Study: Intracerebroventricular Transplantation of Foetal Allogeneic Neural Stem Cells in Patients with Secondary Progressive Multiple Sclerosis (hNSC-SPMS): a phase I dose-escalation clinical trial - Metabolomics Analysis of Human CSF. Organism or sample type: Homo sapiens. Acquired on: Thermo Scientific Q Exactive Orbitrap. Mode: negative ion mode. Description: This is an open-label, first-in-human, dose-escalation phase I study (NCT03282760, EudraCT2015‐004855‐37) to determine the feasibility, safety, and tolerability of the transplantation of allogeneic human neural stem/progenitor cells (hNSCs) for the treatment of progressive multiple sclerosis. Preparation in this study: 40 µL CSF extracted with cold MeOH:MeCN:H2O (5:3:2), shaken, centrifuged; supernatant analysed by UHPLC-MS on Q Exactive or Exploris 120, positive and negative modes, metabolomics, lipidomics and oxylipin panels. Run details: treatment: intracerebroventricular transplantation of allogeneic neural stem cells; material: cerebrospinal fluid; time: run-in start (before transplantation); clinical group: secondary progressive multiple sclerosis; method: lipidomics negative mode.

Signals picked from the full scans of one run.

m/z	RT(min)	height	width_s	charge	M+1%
572.1130	0.26	9.0e4	6	-	-
286.9452	0.26	9.0e4	8	-	-
748.6431	0.28	1.1e5	5	-	-
818.7795	0.28	1.1e5	6	-	-
530.7589	0.28	1.1e5	6	-	-
320.8842	0.28	1.1e5	5	-	-
448.7560	0.28	1.1e5	6	-	-
450.7533	0.28	1.1e5	5	-	-
276.8766	0.28	1.1e5	9	-	-
630.6454	0.28	1.1e5	5	-	-
554.7182	0.28	1.0e5	6	-	-
570.6896	0.28	9.6e4	5	-	-
450.9516	0.28	9.5e4	5	-	-
470.8030	0.28	9.4e4	6	-	-
578.8740	0.28	9.2e4	8	-	-
738.6904	0.28	9.1e4	6	-	-
576.6806	0.28	8.8e4	6	-	-
714.6473	0.28	8.0e4	6	-	-
508.7114	0.28	8.0e4	5	-	-
576.8769	0.28	7.9e4	8	-	-
540.7697	0.28	7.6e4	5	-	-
378.8429	0.28	7.3e4	5	-	-
474.9963	0.30	1.0e5	9	-	-
842.8242	0.30	1.0e5	6	-	-
682.8134	0.30	9.9e4	8	-	-
161.0448	0.30	9.7e4	10	-	-
740.7716	0.30	9.7e4	5	-	-
588.9420	0.30	9.5e4	8	-	-
422.8548	0.30	9.2e4	10	-	-
316.8071	0.30	9.1e4	6	-	-
554.8046	0.30	8.9e4	6	-	-
258.8481	0.30	8.4e4	10	-	-
354.9116	0.30	7.4e4	8	-	-
842.7417	0.32	1.0e5	6	-	-
670.8626	0.32	1.0e5	5	-	-
391.0721	0.32	8.5e4	5	-	-
214.9234	0.32	6.9e4	5	-	-
282.8928	0.34	1.1e5	11	-	-
600.9214	0.34	1.1e5	8	-	-
568.9778	0.34	1.0e5	7	-	-
256.8512	0.34	1.0e5	9	-	-
626.8538	0.34	1.0e5	4	-	-
348.9667	0.34	9.7e4	10	-	-
518.9180	0.34	8.2e4	9	-	-
198.8918	0.34	6.8e4	5	-	-
266.9634	0.34	6.3e4	6	-	-
127.0001	0.36	1.1e5	7	-	-
731.0129	0.36	1.0e5	4	-	-
619.0205	0.36	1.0e5	4	-	-
820.9219	0.36	9.7e4	4	-	-
706.9688	0.36	9.7e4	5	-	-
926.9680	0.36	9.1e4	4	-	-
209.0040	0.36	8.2e4	7	-	-
796.8784	0.36	7.7e4	4	-	-
730.9313	0.36	7.7e4	4	-	-
568.9210	0.36	7.2e4	4	-	-
510.9359	0.36	6.7e4	4	-	-
512.9723	0.36	5.8e4	6	-	-
524.9959	0.38	8.1e4	5	-	-
860.9969	0.38	6.6e4	3	-	-
598.9552	0.38	6.3e4	6	-	-
224.9335	0.38	5.4e4	5	-	-
222.1245	0.40	7.2e4	66	-	-
442.9929	0.40	7.1e4	6	-	-
642.9817	0.40	6.6e4	4	-	-
208.1087	0.40	5.5e4	44	-	-
205.1090	0.40	5.4e4	45	-	-
516.9520	0.40	5.2e4	3	-	-
478.9747	0.40	4.4e4	5	-	-
229.1093	0.40	4.1e4	43	-	-
197.0927	0.40	4.1e4	72	-	-
155.0816	0.40	4.0e4	62	-	-
148.0506	0.40	4.0e4	43	-	-
301.0059	0.40	3.7e4	6	-	-
164.0821	0.42	1.0e5	48	-	-
204.9702	0.42	5.0e4	5	-	-
206.0930	0.42	4.8e4	44	-	-
262.1560	0.42	4.8e4	67	-	-
203.0933	0.42	4.3e4	43	-	-
162.0664	0.42	4.3e4	46	-	-
151.0503	0.42	4.0e4	65	-	-
130.0399	0.42	4.0e4	64	-	-
552.9999	0.42	3.9e4	4	-	-
635.0023	0.42	3.7e4	2	-	-
314.9690	0.42	3.7e4	4	-	-
146.0714	0.42	3.3e4	54	-	-
232.1091	0.42	3.1e4	48	-	-
495.0083	0.42	2.7e4	2	-	-
237.1242	0.42	2.7e4	63	-	-
289.1673	0.42	2.4e4	13	-	-
264.1355	0.42	2.4e4	62	-	-
224.0318	0.42	9.2e4	5	-	-
190.0979	0.42	8.3e4	79	-	-
236.1402	0.42	6.7e4	68	-	-
204.1139	0.42	5.3e4	54	-	-
234.1247	0.42	5.0e4	70	-	-
529.0380	0.42	4.7e4	6	-	-
217.1091	0.42	4.5e4	46	-	-
166.0977	0.42	4.2e4	62	-	-
227.1012	0.42	3.7e4	6	-	-
182.0928	0.42	3.5e4	47	-	-
171.0669	0.42	3.1e4	42	-	-
275.1517	0.42	3.0e4	61	-	-
405.0245	0.42	2.6e4	4	-	-
470.9976	0.42	2.6e4	3	-	-
262.0977	0.42	2.5e4	12	-	-
340.9875	0.42	2.3e4	4	-	-
302.9170	0.42	1.7e4	5	-	-
227.0410	0.43	9.6e4	6	-	-
192.1137	0.43	5.4e4	62	-	-
381.0096	0.43	5.3e4	11	-	-
173.1036	0.43	3.6e4	10	-	-
255.1076	0.43	3.5e4	6	-	-
145.0972	0.43	3.4e4	10	-	-
317.9768	0.43	3.3e4	15	-	-
231.1249	0.43	2.9e4	46	-	-
480.9853	0.43	2.6e4	6	-	-
152.0819	0.43	2.5e4	44	-	-
242.1761	0.44	5.3e4	7	-	-
188.0823	0.44	5.1e4	62	-	-
202.0981	0.44	5.0e4	60	-	-
260.1408	0.44	2.7e4	63	-	-
136.0505	0.44	2.1e4	43	-	-
176.0822	0.44	7.8e4	61	-	-
398.9818	0.44	2.3e4	14	-	-
299.0065	0.45	7.4e4	19	-	-
463.0125	0.45	4.6e4	10	-	-
202.0289	0.45	3.0e4	3	-	-
284.0302	0.45	2.9e4	17	-	-
238.1559	0.45	2.3e4	55	-	-
240.0640	0.45	2.1e4	24	-	-
223.3759	0.45	2.1e4	7	-	-
214.0982	0.45	2.0e4	42	-	-
291.1468	0.45	1.1e4	37	-	-
179.0819	0.46	5.0e4	45	-	-
300.0257	0.46	2.6e4	22	-	-
179.0930	0.46	2.2e4	45	-	-
273.1361	0.46	2.0e4	40	-	-
251.1514	0.46	1.8e4	40	-	-
165.0854	0.46	1.1e4	5	-	-
316.9790	0.47	2.3e4	14	-	-
238.1198	0.47	1.9e4	41	-	-
192.9580	0.47	2.5e4	6	-	-
232.1202	0.47	1.4e4	38	-	-
187.0618	0.47	1.1e4	4	-	-
176.9801	0.48	3.0e4	8	-	-
151.0601	0.48	1.2e4	3	-	-
276.1358	0.48	1.1e4	4	-	-
241.1193	0.49	1.5e4	41	-	-
292.1672	0.49	1.5e4	41	-	-
288.1469	0.49	1.2e4	23	-	-
186.0776	0.49	9.4e3	5	-	-
242.1045	0.49	9.3e3	4	-	-
302.1624	0.50	1.2e4	28	-	-
132.0556	0.50	3.4e4	58	-	-
191.1184	0.50	1.1e4	3	-	-
321.1200	0.51	2.5e4	11	-	-
285.0264	0.51	2.9e4	16	-	-
207.1245	0.51	1.6e4	41	-	-
160.0871	0.51	1.4e4	52	-	-
150.9879	0.52	6.8e4	7	-	-
207.1134	0.52	6.4e4	68	-	-
209.0667	0.52	3.6e4	8	-	-
152.9671	0.52	2.4e4	8	-	-
251.1403	0.52	1.9e4	40	-	-
226.1195	0.52	1.9e4	14	-	-
145.0510	0.52	1.9e4	39	-	-
173.0824	0.52	1.5e4	42	-	-
269.0133	0.52	1.2e4	34	-	-
224.1037	0.52	1.2e4	37	-	-
186.0666	0.52	1.1e4	36	-	-
265.1673	0.52	1.1e4	34	-	-
288.1821	0.52	9.6e3	5	-	-
225.0617	0.53	7.5e4	10	-	-
168.0770	0.53	2.0e4	40	-	-
192.1024	0.53	1.0e4	8	-	-
247.0440	0.53	1.0e4	3	-	-
242.0377	0.54	3.0e4	9	-	-
247.0313	0.54	2.2e4	6	-	-
256.1205	0.54	1.2e4	7	-	-
310.9315	0.54	1.1e4	2	-	-
285.1360	0.54	9.6e3	7	-	-
243.0358	0.54	2.5e4	7	-	-
405.0242	0.54	8.7e3	4	-	-
224.0321	0.55	6.6e4	14	-	-
305.0315	0.55	5.5e4	9	-	-
277.1672	0.55	1.7e4	40	-	-
221.0930	0.55	9.3e3	7	-	-
294.1464	0.56	1.2e4	32	-	-
133.0760	0.56	9.4e3	4	-	-
257.1407	0.56	9.1e3	6	-	-
127.0865	0.57	4.1e4	50	-	-
128.0341	0.57	8.5e3	4	-	-
181.0351	0.57	2.8e4	14	-	-
150.0744	0.57	1.0e4	5	-	-
151.0696	0.57	1.0e4	25	-	-
270.2158	0.57	8.8e3	2	-	-
251.1151	0.57	8.7e3	3	-	-
133.0396	0.58	2.3e4	53	-	-
229.1556	0.58	7.6e3	3	-	-
218.0932	0.59	2.2e4	43	-	-
198.1243	0.59	1.8e4	41	-	-
271.1665	0.59	1.1e4	3	-	-
293.1624	0.59	1.1e4	30	-	-
252.1719	0.59	9.3e3	7	-	-
303.1831	0.59	9.2e3	4	-	-
164.0901	0.59	9.2e3	4	-	-
242.1045	0.59	8.9e3	3	-	-
226.1085	0.59	8.7e3	9	-	-
237.1438	0.59	8.7e3	8	-	-
213.0778	0.59	8.4e3	4	-	-
242.0562	0.59	7.3e3	4	-	-
201.1240	0.59	1.1e4	34	-	-
255.1251	0.59	9.4e3	6	-	-
277.1561	0.59	9.3e3	7	-	-
231.1138	0.59	8.2e3	6	-	-
304.1673	0.60	1.0e4	8	-	-
242.1510	0.60	9.0e3	5	-	-
169.0862	0.60	8.4e3	7	-	-
184.1166	0.61	1.1e4	33	-	-
133.0508	0.61	8.8e3	4	-	-
314.9690	0.61	7.9e3	4	-	-
156.1021	0.62	1.1e4	20	-	-
214.1085	0.62	8.8e3	5	-	-
156.8939	0.62	4.5e4	45	-	-
232.1552	0.62	9.1e3	3	-	-
400.9986	0.62	8.4e3	8	-	-
508.1209	0.63	8.9e3	6	-	-
276.1467	0.63	8.7e3	4	-	-
164.8946	0.64	3.4e4	40	-	-
204.9399	0.64	1.1e4	28	-	-
221.0929	0.64	9.7e3	19	-	-
552.9995	0.64	8.4e3	3	-	-
291.1830	0.64	8.3e3	10	-	-
226.0288	0.64	1.5e4	14	-	-
276.1357	0.64	1.0e4	30	-	-
243.1350	0.64	1.0e4	13	-	-
187.0619	0.64	9.6e3	27	-	-
215.1399	0.64	9.3e3	10	-	-
247.1452	0.64	9.0e3	9	-	-
257.1407	0.64	8.6e3	4	-	-
212.0932	0.64	8.4e3	17	-	-
374.0456	0.65	9.7e3	4	-	-
203.1186	0.65	8.2e3	4	-	-
182.1180	0.65	8.1e3	3	-	-
164.0901	0.65	8.0e3	3	-	-
207.0772	0.66	1.0e4	13	-	-
146.0350	0.66	8.2e3	2	-	-
481.9832	0.66	8.5e3	4	-	-
213.1241	0.67	2.5e4	45	-	-
176.0922	0.67	1.5e4	38	-	-
219.0885	0.67	1.1e4	30	-	-
274.1315	0.67	9.8e3	5	-	-
232.1553	0.67	8.3e3	8	-	-
272.1515	0.67	7.2e3	3	-	-
209.1041	0.68	1.1e4	23	-	-
271.1666	0.68	1.1e4	27	-	-
150.0744	0.68	1.1e4	23	-	-
304.1671	0.68	1.0e4	3	-	-
134.0600	0.68	8.9e3	10	-	-
316.1779	0.68	7.8e3	3	-	-
270.1361	0.68	1.0e4	28	-	-
137.0345	0.68	1.0e4	33	-	-
303.1466	0.68	9.2e3	5	-	-
295.1665	0.68	7.9e3	3	-	-
299.1515	0.68	7.3e3	4	-	-
313.1774	0.68	6.8e3	2	-	-
244.1093	0.69	1.1e4	34	-	-
222.0883	0.69	1.1e4	8	-	-
133.0508	0.69	9.9e3	15	-	-
281.2490	0.70	1.1e4	7	-	-
307.1779	0.70	8.6e3	12	-	-
200.0930	0.70	8.5e3	15	-	-
158.0352	0.71	9.3e3	12	-	-
142.0499	0.71	9.0e3	8	-	-
133.0760	0.72	9.3e3	11	-	-
276.1468	0.73	1.0e4	13	-	-
128.0341	0.73	8.6e3	2	-	-
300.1468	0.73	7.9e3	4	-	-
319.1778	0.74	9.7e3	5	-	-
223.3757	0.74	1.1e4	3	-	-
172.0872	0.74	9.4e3	21	-	-
242.1510	0.75	8.9e3	3	-	-
148.0870	0.75	7.9e3	7	-	-
303.1830	0.76	1.0e4	15	-	-
186.0776	0.76	9.1e3	15	-	-
285.1360	0.76	8.9e3	11	-	-
271.1203	0.76	8.7e3	10	-	-
277.1561	0.76	8.4e3	5	-	-
156.0769	0.76	8.2e3	6	-	-
260.1162	0.76	7.7e3	3	-	-
146.0350	0.76	6.7e3	3	-	-
217.0980	0.76	1.2e4	36	-	-
226.0288	0.76	8.4e3	5	-	-
178.0615	0.77	1.7e4	44	-	-
198.9050	0.77	1.5e4	41	-	-
267.1355	0.77	1.4e4	39	-	-
251.1152	0.77	9.8e3	17	-	-
192.1024	0.77	9.4e3	9	-	-
194.0818	0.77	8.6e3	5	-	-
272.1515	0.77	8.4e3	6	-	-
172.0509	0.77	7.5e3	6	-	-
308.1982	0.77	7.5e3	9	-	-
200.1733	0.77	7.4e3	3	-	-
174.0665	0.78	3.6e4	57	-	-
147.0554	0.78	3.1e4	59	-	-
265.1310	0.78	1.0e4	31	-	-
196.1167	0.78	7.2e3	4	-	-
253.1196	0.78	9.0e3	26	-	-
466.1120	0.78	8.8e3	8	-	-
144.0557	0.79	2.3e4	44	-	-
213.0779	0.79	9.1e3	6	-	-
522.0835	0.79	7.4e3	4	-	-
173.0712	0.80	2.5e4	108	-	-
210.0881	0.80	8.9e3	10	-	-
189.9790	0.80	8.6e3	9	-	-
150.0663	0.81	1.1e5	45	-	-
160.8918	0.81	6.0e4	45	-	-
158.8922	0.81	3.3e4	49	-	-
264.9521	0.81	1.9e4	47	-	-
498.0936	0.81	1.0e4	17	-	-
252.1719	0.81	8.5e3	14	-	-
199.0978	0.81	8.2e3	18	-	-
183.1021	0.81	8.1e3	6	-	-
162.8926	0.81	7.7e4	43	-	-
161.8932	0.81	3.4e4	50	-	-
228.1142	0.81	1.1e4	35	-	-
136.0393	0.81	7.8e3	3	-	-
256.1204	0.82	1.3e4	29	-	-
142.0400	0.82	1.0e4	28	-	-
165.0854	0.82	1.0e4	26	-	-
320.1982	0.82	1.0e4	17	-	-
177.0856	0.82	7.7e3	3	-	-
130.0862	0.82	7.4e3	4	-	-
126.0549	0.83	1.4e4	39	-	-
229.1190	0.83	8.2e3	5	-	-
203.0822	0.83	7.4e3	4	-	-
227.0937	0.83	1.2e4	36	-	-
216.0889	0.83	8.8e3	7	-	-
237.1438	0.83	8.3e3	17	-	-
254.1512	0.84	1.5e4	39	-	-
156.0769	0.84	8.4e3	4	-	-
188.0925	0.84	8.4e3	13	-	-
176.9802	0.85	8.9e3	6	-	-
189.0664	0.85	7.5e3	5	-	-
179.1012	0.86	1.9e4	40	-	-
166.0613	0.86	1.7e4	46	-	-
243.0358	0.86	1.4e4	7	-	-
301.0605	0.86	1.0e4	5	-	-
277.1310	0.86	9.1e3	21	-	-
203.1185	0.86	9.1e3	5	-	-
190.0616	0.86	8.1e3	7	-	-
226.1085	0.86	7.9e3	8	-	-
177.9674	0.86	7.9e3	3	-	-
159.8930	0.86	5.5e4	47	-	-
168.0019	0.86	7.8e3	4	-	-
237.8711	0.87	1.2e4	27	-	-
234.8720	0.87	1.2e4	26	-	-
236.8705	0.87	7.9e3	3	-	-
177.0770	0.88	4.1e4	31	-	-
204.9035	0.88	2.6e4	41	-	-
319.1777	0.88	9.7e3	4	-	-
524.1356	0.88	9.6e3	12	-	-
246.1356	0.88	9.1e3	17	-	-
307.1780	0.88	8.9e3	7	-	-
158.0353	0.88	8.8e3	14	-	-
508.1211	0.88	8.1e3	6	-	-
522.0834	0.88	8.0e3	4	-	-
316.1780	0.88	7.7e3	4	-	-
274.1315	0.88	7.4e3	4	-	-
595.1213	0.89	9.5e3	22	-	-
142.0499	0.89	9.0e3	18	-	-
201.1029	0.89	7.6e3	4	-	-
180.8589	0.89	6.6e3	2	-	-
223.1280	0.90	9.2e3	3	-	-
242.1045	0.90	9.2e3	17	-	-
288.1470	0.90	8.7e3	9	-	-
210.0881	0.90	8.1e3	5	-	-
139.0502	0.91	1.5e4	39	-	-
154.0976	0.91	2.7e4	58	-	-
230.1300	0.91	1.0e4	17	-	-
244.1555	0.91	9.4e3	13	-	-
238.8702	0.92	1.3e4	27	-	-
305.1623	0.92	1.3e4	37	-	-
154.1058	0.92	1.2e4	29	-	-
184.0095	0.92	1.1e4	29	-	-
308.1983	0.92	1.0e4	8	-	-
186.0776	0.92	9.0e3	8	-	-
232.1553	0.92	9.0e3	15	-	-
257.1407	0.92	8.6e3	7	-	-
318.1826	0.92	8.2e3	3	-	-
200.9033	0.93	1.0e4	25	-	-
177.9675	0.93	9.9e3	7	-	-
182.1010	0.93	9.8e3	10	-	-
256.8659	0.93	9.7e3	11	-	-
272.1409	0.93	1.1e4	17	-	-
288.1821	0.93	9.3e3	24	-	-
374.9923	0.93	8.3e3	4	-	-
136.0393	0.93	7.4e3	8	-	-
314.1625	0.93	7.3e3	5	-	-
